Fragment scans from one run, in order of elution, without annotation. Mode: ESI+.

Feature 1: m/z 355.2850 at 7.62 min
{344.190, 11}
{343.235, 12}
{342.195, 26}
{323.162, 17}
{258.000, 12}
{248.100, 12}
{224.136, 26}
{216.095, 14}
{211.058, 11}
{210.881, 15}
{200.096, 58}
{177.143, 12}
{173.095, 12}
{172.098, 15}
{169.103, 11}
{159.110, 13}
{147.083, 11}
{145.106, 15}
{137.062, 12}
{131.092, 14}
{116.054, 100}
{107.088, 31}
{99.062, 55}
{95.092, 44}
{91.057, 22}
{88.026, 21}
{85.048, 17}
{74.053, 11}

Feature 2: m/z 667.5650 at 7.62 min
{353.298, 3}
{352.289, 23}
{351.307, 6}
{333.297, 11}
{305.297, 4}
{116.076, 17}
{115.089, 100}
{97.080, 3}
{70.069, 13}

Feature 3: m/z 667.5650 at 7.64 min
{353.290, 3}
{352.290, 21}
{351.303, 10}
{333.294, 8}
{116.090, 4}
{116.071, 17}
{115.089, 100}
{97.078, 5}
{70.069, 8}

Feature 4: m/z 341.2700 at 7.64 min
{341.271, 100}
{315.182, 5}
{313.240, 5}
{276.137, 6}
{270.120, 9}
{264.183, 4}
{256.119, 7}
{251.976, 5}
{242.160, 5}
{242.108, 5}
{238.233, 5}
{214.159, 5}
{207.095, 5}
{200.156, 8}
{198.128, 4}
{174.133, 5}
{172.112, 5}
{169.981, 4}
{160.112, 4}
{159.049, 10}
{158.097, 12}
{144.088, 4}
{109.105, 8}
{107.089, 7}
{105.073, 4}
{95.094, 6}
{95.055, 11}
{91.056, 10}

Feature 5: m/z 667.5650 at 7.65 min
{369.317, 6}
{353.292, 7}
{352.285, 31}
{351.306, 11}
{333.290, 7}
{257.135, 4}
{159.075, 4}
{133.098, 5}
{116.072, 18}
{115.089, 100}
{70.068, 10}

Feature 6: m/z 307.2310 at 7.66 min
{291.805, 3}
{258.975, 9}
{240.019, 6}
{238.023, 24}
{227.889, 5}
{209.878, 9}
{188.028, 4}
{161.100, 9}
{147.118, 3}
{135.046, 9}
{133.104, 4}
{131.088, 3}
{123.085, 3}
{121.068, 3}
{119.089, 4}
{110.070, 3}
{109.068, 100}
{107.087, 3}
{107.053, 3}
{105.073, 8}
{95.089, 9}
{95.052, 7}
{93.072, 4}
{91.055, 7}
{81.071, 11}
{79.056, 4}
{77.041, 7}

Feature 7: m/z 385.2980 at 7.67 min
{385.298, 100}
{371.249, 2}
{359.242, 1}
{357.238, 11}
{356.233, 1}
{341.016, 1}
{340.208, 1}
{330.151, 1}
{329.210, 1}
{323.174, 1}
{296.100, 1}
{278.025, 1}
{270.856, 2}
{267.162, 1}
{216.177, 2}
{215.166, 1}
{214.162, 8}
{200.143, 1}
{199.139, 4}
{198.124, 2}
{195.106, 1}
{185.106, 1}
{184.115, 3}
{173.122, 1}
{171.079, 2}
{170.101, 1}
{158.095, 2}
{157.091, 1}

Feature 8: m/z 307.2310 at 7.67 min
{258.976, 15}
{240.019, 16}
{239.038, 4}
{239.025, 4}
{238.020, 32}
{227.889, 4}
{209.877, 11}
{165.133, 5}
{161.100, 6}
{149.140, 3}
{135.047, 21}
{133.104, 4}
{131.088, 6}
{121.067, 15}
{117.073, 4}
{115.055, 3}
{110.071, 6}
{109.067, 100}
{107.089, 7}
{105.073, 19}
{95.089, 9}
{95.051, 8}
{93.073, 9}
{91.058, 15}
{81.073, 9}
{79.059, 5}
{77.044, 4}
{67.052, 11}

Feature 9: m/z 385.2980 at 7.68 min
{385.298, 100}
{372.260, 3}
{371.255, 7}
{358.228, 6}
{356.223, 1}
{355.170, 5}
{354.217, 1}
{329.213, 3}
{315.176, 1}
{291.817, 2}
{273.144, 2}
{218.077, 2}
{215.797, 1}
{215.171, 5}
{215.155, 1}
{214.165, 9}
{199.162, 2}
{199.139, 9}
{198.142, 4}
{198.126, 11}
{184.114, 4}
{174.136, 4}
{158.101, 1}
{147.121, 2}
{137.983, 1}
{128.124, 1}
{121.071, 1}
{91.049, 3}

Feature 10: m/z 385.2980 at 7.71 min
{385.298, 100}
{358.267, 4}
{358.170, 3}
{344.093, 5}
{342.210, 9}
{341.209, 3}
{338.345, 3}
{331.227, 13}
{287.844, 7}
{262.875, 3}
{252.230, 4}
{223.140, 8}
{214.165, 25}
{199.139, 34}
{184.110, 10}
{184.086, 3}
{175.136, 4}
{166.990, 6}
{158.982, 5}
{157.980, 4}
{146.081, 4}
{133.000, 3}
{117.075, 4}
{116.115, 8}
{111.082, 4}
{105.079, 3}
{96.051, 4}
{88.075, 3}

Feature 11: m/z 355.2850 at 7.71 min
{344.252, 8}
{291.058, 16}
{281.195, 12}
{246.061, 6}
{228.073, 6}
{208.973, 9}
{207.966, 12}
{191.998, 6}
{188.100, 11}
{186.126, 6}
{177.128, 8}
{174.131, 7}
{173.977, 10}
{173.085, 18}
{160.077, 7}
{157.101, 6}
{145.950, 47}
{145.105, 10}
{144.081, 32}
{140.133, 6}
{139.146, 7}
{126.134, 7}
{125.092, 6}
{121.108, 6}
{116.056, 100}
{88.023, 78}
{61.013, 17}
{59.994, 13}

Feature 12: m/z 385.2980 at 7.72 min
{385.294, 100}
{373.178, 6}
{371.259, 12}
{343.237, 6}
{295.225, 5}
{277.185, 8}
{269.146, 7}
{226.166, 6}
{218.031, 6}
{214.162, 27}
{212.243, 5}
{210.122, 15}
{199.140, 7}
{199.129, 11}
{198.134, 6}
{196.123, 6}
{184.112, 18}
{183.007, 6}
{174.130, 11}
{158.102, 11}
{148.073, 6}
{144.086, 8}
{142.080, 5}
{121.108, 6}
{111.080, 6}
{109.106, 7}
{88.023, 8}
{84.050, 12}

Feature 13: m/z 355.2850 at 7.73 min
{355.281, 16}
{341.031, 4}
{338.244, 4}
{299.036, 3}
{236.170, 3}
{228.192, 3}
{222.136, 7}
{207.967, 5}
{189.084, 3}
{184.124, 7}
{177.984, 4}
{175.147, 4}
{174.126, 5}
{173.977, 5}
{173.090, 4}
{167.066, 3}
{157.153, 3}
{150.084, 5}
{148.025, 3}
{145.951, 14}
{134.164, 3}
{116.055, 100}
{113.090, 3}
{111.055, 4}
{105.072, 8}
{88.024, 92}
{85.054, 4}
{59.989, 8}

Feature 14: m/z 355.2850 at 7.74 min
{339.164, 8}
{323.188, 4}
{303.183, 6}
{228.914, 3}
{210.889, 5}
{177.980, 4}
{175.066, 3}
{174.135, 4}
{141.072, 6}
{116.055, 100}
{109.103, 4}
{107.089, 4}
{97.048, 4}
{95.090, 4}
{88.024, 71}

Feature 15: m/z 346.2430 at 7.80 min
{332.227, 23}
{331.220, 100}
{317.209, 5}
{316.196, 27}
{315.190, 11}
{302.175, 7}
{301.170, 65}
{299.173, 3}
{288.156, 3}
{286.162, 3}
{275.157, 7}
{224.155, 5}
{223.131, 5}
{187.133, 4}
{186.138, 4}
{185.127, 4}
{184.122, 3}
{174.132, 38}
{172.118, 7}
{171.105, 12}
{170.104, 8}
{160.109, 3}
{159.101, 9}
{158.100, 86}
{157.095, 11}
{144.084, 12}
{132.085, 16}
{130.070, 7}

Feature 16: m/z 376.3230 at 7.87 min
{333.223, 3}
{332.220, 31}
{331.222, 100}
{316.198, 10}
{302.177, 7}
{301.168, 8}
{275.167, 5}
{273.138, 5}
{261.133, 6}
{238.158, 7}
{223.138, 4}
{200.150, 4}
{198.136, 10}
{194.102, 6}
{185.123, 8}
{174.129, 9}
{173.121, 4}
{172.109, 4}
{170.102, 4}
{159.101, 6}
{158.099, 94}
{157.091, 3}
{144.089, 3}
{144.075, 4}
{143.076, 7}
{132.086, 5}
{115.059, 6}
{81.074, 4}

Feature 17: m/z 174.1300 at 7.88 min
{158.101, 22}
{146.101, 7}
{144.082, 100}
{143.081, 9}
{143.065, 5}
{142.080, 3}
{132.084, 17}
{131.072, 10}
{130.068, 45}
{127.057, 5}
{124.062, 3}
{121.090, 3}
{119.070, 4}
{118.071, 14}
{117.072, 5}
{117.061, 26}
{116.061, 4}
{115.057, 11}
{108.094, 6}
{106.069, 4}
{91.057, 17}
{90.049, 5}
{79.990, 4}
{77.037, 6}

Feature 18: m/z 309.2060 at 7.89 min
{260.975, 5}
{258.981, 4}
{229.081, 10}
{227.884, 7}
{211.877, 3}
{211.070, 3}
{210.889, 12}
{209.875, 35}
{208.109, 5}
{177.057, 5}
{162.102, 16}
{161.100, 100}
{146.076, 22}
{136.052, 10}
{135.047, 99}
{133.101, 4}
{131.086, 4}
{118.079, 17}
{112.111, 6}
{109.099, 4}
{107.058, 7}
{107.051, 4}
{107.046, 3}
{105.071, 15}
{95.085, 7}
{92.028, 4}
{91.057, 10}
{77.038, 20}

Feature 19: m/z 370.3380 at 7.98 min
{309.283, 7}
{121.106, 4}
{107.092, 5}
{106.089, 100}
{88.079, 58}
{79.056, 5}
{70.068, 12}

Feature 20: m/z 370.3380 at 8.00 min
{355.206, 4}
{352.318, 3}
{309.279, 7}
{107.091, 8}
{106.089, 100}
{95.089, 7}
{88.078, 54}
{70.068, 12}

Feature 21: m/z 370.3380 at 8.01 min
{352.329, 8}
{309.279, 18}
{149.131, 3}
{107.091, 9}
{106.090, 100}
{93.071, 4}
{91.056, 5}
{88.078, 67}
{70.069, 10}
{70.062, 3}

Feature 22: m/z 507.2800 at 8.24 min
{507.281, 100}
{500.686, 4}
{491.289, 4}
{471.792, 4}
{462.329, 3}
{461.300, 6}
{418.294, 3}
{344.689, 4}
{343.165, 3}
{305.158, 3}
{299.152, 3}
{292.171, 3}
{214.167, 4}
{214.075, 4}
{198.047, 3}
{174.132, 13}
{167.996, 4}
{166.116, 3}
{151.126, 4}
{144.085, 5}
{143.051, 4}
{136.085, 4}
{134.109, 6}
{132.085, 6}
{107.087, 4}
{93.074, 3}
{84.082, 3}
{77.043, 6}

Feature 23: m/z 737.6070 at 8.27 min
{737.607, 37}
{457.366, 11}
{440.360, 24}
{439.356, 100}
{421.347, 11}
{403.332, 5}
{353.290, 11}
{352.287, 69}
{229.121, 6}
{203.142, 28}
{186.134, 5}
{185.131, 61}
{140.110, 56}
{139.125, 3}
{116.073, 19}

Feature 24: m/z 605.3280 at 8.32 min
{605.329, 100}
{502.261, 3}
{501.266, 12}
{500.253, 6}
{486.248, 3}
{486.223, 2}
{485.228, 3}
{429.215, 5}
{428.213, 22}
{414.199, 5}
{413.195, 9}
{411.161, 2}
{410.190, 2}
{409.206, 5}
{395.199, 4}
{367.166, 6}
{338.179, 2}
{337.161, 4}
{305.142, 2}
{236.189, 2}
{171.064, 12}
{155.072, 7}
{143.066, 3}
{142.059, 2}
{127.037, 3}
{112.049, 5}
{111.045, 2}
{98.031, 2}

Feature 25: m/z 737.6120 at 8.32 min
{737.608, 27}
{457.368, 8}
{440.363, 20}
{439.359, 100}
{421.344, 10}
{403.339, 4}
{353.295, 13}
{352.289, 57}
{306.282, 3}
{229.120, 9}
{203.142, 29}
{186.132, 3}
{185.132, 67}
{167.122, 5}
{141.113, 3}
{140.110, 66}
{117.076, 4}
{116.074, 53}
{88.078, 5}
{70.068, 5}

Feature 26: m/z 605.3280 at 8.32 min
{605.333, 100}
{500.290, 5}
{500.257, 4}
{486.228, 6}
{485.248, 5}
{429.221, 6}
{428.210, 7}
{425.153, 2}
{414.199, 5}
{413.199, 14}
{413.163, 2}
{409.236, 2}
{409.203, 10}
{395.173, 3}
{367.173, 7}
{347.256, 2}
{337.167, 4}
{313.211, 3}
{263.189, 4}
{253.162, 2}
{171.060, 9}
{155.074, 5}
{142.063, 13}
{116.060, 2}
{112.051, 13}
{111.046, 3}
{98.034, 2}
{83.015, 3}

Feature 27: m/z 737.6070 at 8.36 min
{737.614, 30}
{667.360, 4}
{457.366, 7}
{440.364, 26}
{439.357, 100}
{421.352, 13}
{403.337, 4}
{353.293, 14}
{352.289, 63}
{308.309, 4}
{245.220, 4}
{237.225, 4}
{229.121, 9}
{211.108, 4}
{203.144, 24}
{186.140, 6}
{185.132, 72}
{168.126, 4}
{167.119, 6}
{141.113, 12}
{140.110, 76}
{139.127, 7}
{123.110, 5}
{116.074, 71}
{97.107, 6}
{97.068, 6}
{70.067, 8}
{67.016, 5}

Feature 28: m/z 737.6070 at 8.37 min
{737.604, 21}
{629.299, 4}
{458.376, 9}
{457.375, 10}
{440.362, 20}
{439.358, 100}
{421.344, 16}
{403.337, 8}
{353.296, 16}
{352.287, 52}
{237.224, 3}
{230.224, 5}
{229.119, 11}
{211.111, 5}
{204.149, 4}
{203.142, 22}
{186.140, 4}
{185.133, 75}
{167.118, 3}
{158.085, 4}
{140.110, 52}
{139.127, 5}
{116.072, 47}
{114.058, 3}
{111.044, 3}
{70.068, 5}

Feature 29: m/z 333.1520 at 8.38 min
{316.209, 9}
{287.176, 6}
{286.165, 100}
{277.904, 7}
{276.904, 7}
{272.131, 15}
{271.143, 53}
{241.212, 7}
{241.197, 27}
{199.152, 12}
{185.135, 33}
{174.131, 8}
{171.123, 27}
{170.111, 7}
{157.105, 38}
{156.100, 12}
{155.088, 9}
{145.103, 9}
{143.084, 13}
{142.082, 24}
{141.074, 6}
{135.103, 11}
{134.101, 74}
{128.057, 8}
{119.087, 7}
{106.077, 6}
{95.066, 7}
{94.064, 17}

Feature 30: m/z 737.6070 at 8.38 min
{737.609, 22}
{457.354, 7}
{440.364, 21}
{439.359, 100}
{421.367, 5}
{421.346, 13}
{421.241, 4}
{403.337, 7}
{353.302, 6}
{353.286, 5}
{352.288, 60}
{331.254, 4}
{306.286, 7}
{290.273, 4}
{229.126, 10}
{211.107, 5}
{203.144, 21}
{186.122, 8}
{185.132, 89}
{167.126, 5}
{142.121, 6}
{141.115, 5}
{140.110, 63}
{135.124, 5}
{132.092, 4}
{116.074, 49}
{109.106, 4}
{70.066, 3}

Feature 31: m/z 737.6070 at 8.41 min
{737.607, 31}
{457.386, 4}
{457.363, 8}
{440.361, 30}
{439.356, 100}
{422.354, 9}
{421.344, 9}
{403.342, 9}
{353.296, 7}
{352.287, 67}
{308.297, 10}
{271.154, 4}
{267.180, 7}
{237.229, 8}
{204.149, 8}
{203.142, 39}
{186.147, 4}
{186.133, 11}
{185.132, 66}
{168.104, 3}
{167.122, 6}
{140.109, 80}
{117.079, 7}
{116.074, 79}
{114.057, 5}
{95.092, 4}
{88.079, 5}
{70.068, 8}

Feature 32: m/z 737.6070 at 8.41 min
{737.608, 28}
{458.348, 6}
{457.366, 14}
{440.363, 15}
{439.359, 100}
{422.341, 8}
{421.348, 12}
{403.353, 10}
{353.296, 10}
{352.289, 79}
{254.251, 9}
{237.225, 7}
{229.126, 10}
{204.143, 5}
{203.144, 39}
{186.130, 8}
{186.101, 6}
{185.132, 62}
{168.106, 5}
{167.117, 6}
{140.110, 52}
{139.123, 5}
{122.098, 4}
{117.076, 6}
{116.074, 49}
{95.089, 5}
{88.078, 13}
{70.068, 9}

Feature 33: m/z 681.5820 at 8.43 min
{373.075, 3}
{369.318, 8}
{353.285, 5}
{352.307, 6}
{352.288, 17}
{351.305, 26}
{337.155, 5}
{333.298, 15}
{298.315, 4}
{214.158, 4}
{135.118, 3}
{117.076, 4}
{116.073, 21}
{115.089, 100}
{98.063, 4}
{97.078, 4}
{70.068, 12}

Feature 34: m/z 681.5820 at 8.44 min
{369.314, 3}
{352.290, 20}
{351.305, 15}
{333.298, 14}
{305.300, 8}
{159.077, 4}
{116.072, 16}
{115.089, 100}
{97.080, 6}
{70.068, 9}

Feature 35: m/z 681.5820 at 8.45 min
{608.697, 3}
{369.311, 8}
{353.285, 6}
{352.289, 35}
{351.304, 7}
{334.298, 6}
{333.293, 11}
{305.294, 8}
{174.132, 3}
{133.102, 3}
{116.093, 4}
{116.074, 25}
{115.089, 100}
{97.079, 3}
{70.068, 16}

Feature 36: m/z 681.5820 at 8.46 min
{352.289, 14}
{351.304, 12}
{333.290, 9}
{305.296, 3}
{116.094, 5}
{116.071, 14}
{116.060, 4}
{115.090, 100}
{70.067, 10}

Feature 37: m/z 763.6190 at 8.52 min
{763.623, 51}
{711.947, 5}
{483.390, 31}
{466.380, 26}
{465.376, 100}
{450.363, 10}
{447.365, 12}
{429.337, 12}
{380.005, 7}
{378.304, 72}
{334.310, 9}
{332.288, 13}
{266.212, 5}
{245.231, 5}
{245.140, 5}
{236.156, 5}
{229.118, 14}
{211.114, 6}
{203.146, 20}
{186.136, 6}
{186.118, 5}
{185.132, 96}
{167.123, 13}
{140.109, 68}
{116.074, 61}
{114.053, 4}
{95.088, 12}
{88.076, 6}

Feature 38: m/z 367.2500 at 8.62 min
{339.027, 12}
{310.227, 31}
{287.846, 10}
{279.175, 40}
{279.047, 15}
{269.831, 9}
{265.016, 8}
{244.060, 12}
{243.080, 7}
{242.058, 10}
{214.154, 8}
{207.086, 10}
{199.137, 100}
{198.134, 69}
{197.890, 8}
{192.060, 10}
{187.109, 7}
{184.118, 27}
{174.121, 20}
{174.062, 7}
{166.988, 23}
{165.040, 11}
{158.102, 20}
{147.070, 7}
{146.067, 7}
{131.074, 14}
{126.120, 8}
{106.080, 7}

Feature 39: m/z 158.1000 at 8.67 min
{158.097, 35}
{156.091, 10}
{154.063, 4}
{145.078, 5}
{144.085, 5}
{144.073, 4}
{143.074, 33}
{142.078, 6}
{142.062, 4}
{140.055, 4}
{130.067, 10}
{129.053, 5}
{128.064, 4}
{118.067, 4}
{117.056, 4}
{116.064, 26}
{116.052, 8}
{115.057, 100}
{105.071, 4}
{103.061, 4}
{91.057, 33}
{90.052, 5}
{89.049, 5}
{89.038, 4}
{82.079, 4}
{77.041, 5}
{73.011, 5}
{62.932, 5}

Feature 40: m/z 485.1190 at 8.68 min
{485.116, 100}
{469.358, 8}
{429.315, 19}
{415.810, 6}
{377.150, 7}
{364.242, 8}
{341.195, 7}
{330.063, 8}
{314.225, 7}
{302.252, 6}
{283.087, 7}
{268.301, 6}
{257.175, 13}
{246.103, 8}
{228.187, 6}
{228.071, 6}
{222.040, 19}
{221.157, 6}
{206.119, 7}
{199.927, 7}
{183.186, 7}
{181.090, 17}
{176.067, 11}
{169.999, 12}
{162.107, 6}
{151.076, 8}
{132.049, 8}
{117.069, 6}

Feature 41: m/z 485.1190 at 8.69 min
{485.118, 100}
{411.129, 3}
{409.782, 3}
{389.256, 3}
{388.281, 3}
{387.290, 4}
{378.302, 3}
{352.148, 4}
{315.103, 3}
{303.197, 10}
{302.198, 9}
{298.197, 3}
{284.001, 4}
{272.193, 3}
{228.003, 4}
{227.954, 4}
{226.098, 3}
{222.044, 3}
{219.175, 9}
{215.171, 2}
{214.165, 5}
{179.790, 3}
{174.133, 3}
{167.956, 4}
{153.102, 4}
{149.106, 2}
{112.116, 3}
{109.105, 3}

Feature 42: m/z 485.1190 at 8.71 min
{485.121, 100}
{451.318, 4}
{431.043, 2}
{365.172, 3}
{351.159, 2}
{350.131, 2}
{306.213, 2}
{219.180, 3}
{214.158, 2}
{199.136, 3}
{196.106, 2}
{189.096, 2}
{187.081, 1}
{185.117, 1}
{175.139, 2}
{173.082, 3}
{168.005, 2}
{167.073, 3}
{158.071, 2}
{146.106, 3}
{139.150, 2}
{125.076, 2}
{119.085, 5}
{116.056, 2}
{110.063, 2}
{107.086, 2}
{93.077, 2}
{89.058, 3}

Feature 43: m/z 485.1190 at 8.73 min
{485.117, 100}
{469.351, 2}
{424.297, 2}
{372.272, 4}
{366.176, 2}
{355.279, 1}
{355.211, 1}
{350.317, 1}
{340.773, 1}
{339.104, 1}
{312.232, 2}
{267.189, 2}
{262.163, 2}
{248.271, 1}
{239.091, 3}
{224.152, 1}
{223.131, 1}
{219.178, 2}
{215.151, 1}
{170.095, 2}
{149.066, 2}
{145.092, 2}
{132.086, 1}
{132.055, 1}
{128.064, 1}
{121.080, 2}
{112.078, 2}
{109.107, 1}

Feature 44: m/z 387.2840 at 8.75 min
{387.284, 24}
{372.257, 21}
{371.252, 44}
{358.237, 20}
{357.235, 83}
{356.227, 33}
{355.219, 35}
{343.221, 5}
{342.211, 22}
{341.207, 15}
{340.198, 4}
{329.206, 8}
{315.188, 4}
{215.166, 11}
{214.163, 80}
{200.141, 17}
{199.139, 100}
{198.131, 44}
{184.115, 22}
{171.107, 4}
{158.099, 6}

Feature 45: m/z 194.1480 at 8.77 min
{185.121, 31}
{184.116, 80}
{182.099, 9}
{172.115, 20}
{171.106, 17}
{170.100, 46}
{168.084, 15}
{159.103, 10}
{158.099, 93}
{157.091, 40}
{156.084, 43}
{145.088, 10}
{144.083, 76}
{143.076, 99}
{142.069, 15}
{141.069, 10}
{132.083, 18}
{131.075, 42}
{130.068, 100}
{129.069, 12}
{128.061, 15}
{127.057, 9}
{118.067, 16}
{117.061, 69}
{116.061, 9}
{115.057, 39}
{91.056, 11}
{89.041, 11}

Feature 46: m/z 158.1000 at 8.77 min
{158.099, 27}
{156.083, 18}
{144.080, 13}
{143.075, 98}
{142.068, 24}
{141.052, 3}
{140.055, 5}
{130.071, 35}
{129.072, 6}
{129.058, 8}
{128.070, 6}
{128.064, 12}
{128.055, 11}
{127.060, 10}
{126.047, 4}
{119.068, 3}
{118.065, 6}
{117.073, 4}
{117.058, 16}
{116.064, 42}
{115.057, 100}
{113.061, 3}
{104.058, 5}
{103.057, 6}
{91.057, 17}
{90.049, 4}
{89.044, 6}
{77.042, 8}

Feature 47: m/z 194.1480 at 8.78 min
{185.122, 31}
{184.116, 75}
{172.115, 22}
{171.106, 22}
{170.100, 50}
{168.084, 16}
{159.104, 10}
{158.099, 91}
{157.091, 40}
{156.084, 48}
{145.088, 11}
{144.083, 75}
{143.076, 100}
{142.069, 17}
{141.069, 9}
{132.083, 19}
{131.075, 46}
{130.068, 100}
{129.068, 12}
{128.061, 17}
{127.056, 10}
{118.067, 15}
{117.061, 69}
{116.062, 13}
{115.057, 40}
{91.057, 12}
{90.049, 11}
{89.041, 13}

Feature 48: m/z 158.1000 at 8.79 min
{158.099, 18}
{156.084, 18}
{155.071, 4}
{154.067, 4}
{144.079, 10}
{143.076, 83}
{142.069, 21}
{141.068, 9}
{140.053, 4}
{130.067, 10}
{129.070, 7}
{128.063, 18}
{128.051, 3}
{117.059, 5}
{116.062, 23}
{115.057, 100}
{114.045, 4}
{104.057, 3}
{103.054, 4}
{91.056, 22}
{89.040, 5}

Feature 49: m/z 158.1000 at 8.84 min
{158.101, 20}
{156.085, 16}
{154.066, 4}
{144.081, 6}
{143.075, 73}
{142.068, 15}
{141.058, 8}
{130.070, 14}
{129.074, 14}
{128.064, 15}
{127.055, 5}
{126.050, 6}
{117.063, 12}
{116.061, 29}
{115.056, 100}
{102.023, 5}
{91.058, 8}
{89.044, 7}
{88.034, 4}

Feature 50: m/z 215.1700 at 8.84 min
{200.147, 39}
{199.137, 14}
{198.131, 40}
{186.133, 10}
{185.123, 38}
{184.115, 94}
{173.119, 10}
{172.115, 28}
{171.105, 24}
{170.099, 48}
{168.087, 9}
{159.102, 10}
{158.100, 100}
{157.092, 38}
{156.083, 31}
{144.083, 66}
{143.076, 64}
{142.069, 12}
{132.083, 16}
{131.076, 39}
{130.067, 53}
{129.066, 7}
{128.066, 8}
{118.069, 13}
{117.060, 41}
{116.060, 8}
{115.058, 13}
{90.049, 8}

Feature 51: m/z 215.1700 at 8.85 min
{200.148, 39}
{199.137, 22}
{198.130, 46}
{186.130, 13}
{185.123, 34}
{184.115, 88}
{173.120, 11}
{172.114, 29}
{171.105, 23}
{170.099, 40}
{169.086, 9}
{168.084, 14}
{159.105, 11}
{158.100, 100}
{157.090, 33}
{156.084, 39}
{145.088, 15}
{144.084, 64}
{143.076, 81}
{142.070, 13}
{132.083, 17}
{131.075, 47}
{130.069, 69}
{118.065, 12}
{117.061, 44}
{116.064, 10}
{115.057, 22}
{91.057, 10}

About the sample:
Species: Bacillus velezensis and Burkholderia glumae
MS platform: Xevo G2 Q-Tof
Study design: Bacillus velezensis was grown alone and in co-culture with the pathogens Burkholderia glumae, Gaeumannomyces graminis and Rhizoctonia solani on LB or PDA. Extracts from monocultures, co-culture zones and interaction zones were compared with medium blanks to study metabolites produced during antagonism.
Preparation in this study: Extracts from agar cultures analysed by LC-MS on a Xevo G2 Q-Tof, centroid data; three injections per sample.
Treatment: co-culture with B. glumae
Setting: co-culture zone, pathogen side
Dataset: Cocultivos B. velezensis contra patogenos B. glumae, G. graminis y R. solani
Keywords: coculture
